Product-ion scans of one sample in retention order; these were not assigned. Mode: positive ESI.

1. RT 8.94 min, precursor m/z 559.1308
| m/z | rel. int. |
|---|---|
| 223.065 | 6 |
| 225.057 | 7 |
| 285.009 | 4 |
| 301.058 | 6 |
| 356.071 | 6 |
| 357.067 | 11 |
| 559.131 | 100 |

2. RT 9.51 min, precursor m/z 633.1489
| m/z | rel. int. |
|---|---|
| 149.042 | 2 |
| 167.055 | 2 |
| 223.064 | 8 |
| 224.061 | 2 |
| 225.058 | 4 |
| 227.040 | 2 |
| 266.998 | 2 |
| 285.012 | 4 |
| 286.007 | 4 |
| 287.008 | 5 |
| 299.062 | 12 |
| 300.062 | 5 |
| 301.059 | 6 |
| 355.069 | 5 |
| 356.071 | 7 |
| 357.068 | 11 |
| 358.067 | 6 |
| 360.028 | 2 |
| 361.033 | 3 |
| 362.027 | 2 |
| 374.103 | 2 |
| 633.151 | 100 |

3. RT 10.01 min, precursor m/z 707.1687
| m/z | rel. int. |
|---|---|
| 223.063 | 6 |
| 224.062 | 6 |
| 225.043 | 3 |
| 227.036 | 3 |
| 285.008 | 3 |
| 286.009 | 3 |
| 287.006 | 3 |
| 299.057 | 5 |
| 300.064 | 4 |
| 301.054 | 5 |
| 355.070 | 8 |
| 356.068 | 7 |
| 357.066 | 10 |
| 358.061 | 3 |
| 359.029 | 5 |
| 361.028 | 6 |
| 373.096 | 4 |
| 431.089 | 3 |
| 577.520 | 11 |
| 578.524 | 12 |
| 579.521 | 3 |
| 707.169 | 100 |

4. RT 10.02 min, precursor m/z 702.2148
| m/z | rel. int. |
|---|---|
| 167.054 | 15 |
| 223.062 | 39 |
| 225.039 | 17 |
| 281.051 | 10 |
| 285.010 | 31 |
| 297.081 | 10 |
| 299.062 | 51 |
| 300.061 | 12 |
| 301.057 | 10 |
| 341.015 | 9 |
| 355.069 | 100 |
| 356.070 | 28 |
| 357.067 | 21 |
| 359.028 | 38 |
| 360.024 | 14 |
| 371.102 | 27 |
| 372.099 | 11 |
| 373.088 | 9 |
| 429.088 | 19 |
| 577.520 | 77 |
| 578.524 | 32 |
| 603.533 | 13 |

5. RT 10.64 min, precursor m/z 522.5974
| m/z | rel. int. |
|---|---|
| 190.902 | 6 |
| 381.336 | 5 |
| 522.597 | 100 |

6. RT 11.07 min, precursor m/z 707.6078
| m/z | rel. int. |
|---|---|
| 578.516 | 3 |
| 705.462 | 2 |
| 705.586 | 2 |
| 707.609 | 100 |

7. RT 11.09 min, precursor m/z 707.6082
| m/z | rel. int. |
|---|---|
| 578.521 | 3 |
| 705.501 | 2 |
| 705.595 | 9 |
| 707.606 | 100 |

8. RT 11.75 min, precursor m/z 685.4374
| m/z | rel. int. |
|---|---|
| 685.435 | 100 |

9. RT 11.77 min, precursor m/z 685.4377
| m/z | rel. int. |
|---|---|
| 685.437 | 100 |

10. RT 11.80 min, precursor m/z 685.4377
| m/z | rel. int. |
|---|---|
| 685.437 | 100 |

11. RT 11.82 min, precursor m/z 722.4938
| m/z | rel. int. |
|---|---|
| 495.265 | 8 |
| 551.329 | 11 |
| 552.332 | 4 |
| 607.392 | 11 |
| 608.394 | 4 |
| 663.456 | 6 |
| 685.437 | 100 |
| 686.439 | 25 |

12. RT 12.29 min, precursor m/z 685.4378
| m/z | rel. int. |
|---|---|
| 683.439 | 4 |
| 685.437 | 100 |

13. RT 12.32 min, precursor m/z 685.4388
| m/z | rel. int. |
|---|---|
| 683.632 | 3 |
| 685.438 | 100 |

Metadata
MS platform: maXis
Run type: blank
Method: C18 UHPLC, positive mode, maXis Impact
Title: GFOP - Food - plate26 fruit/veg mixed
Keywords: GFOP, food, fruit, mixed foods
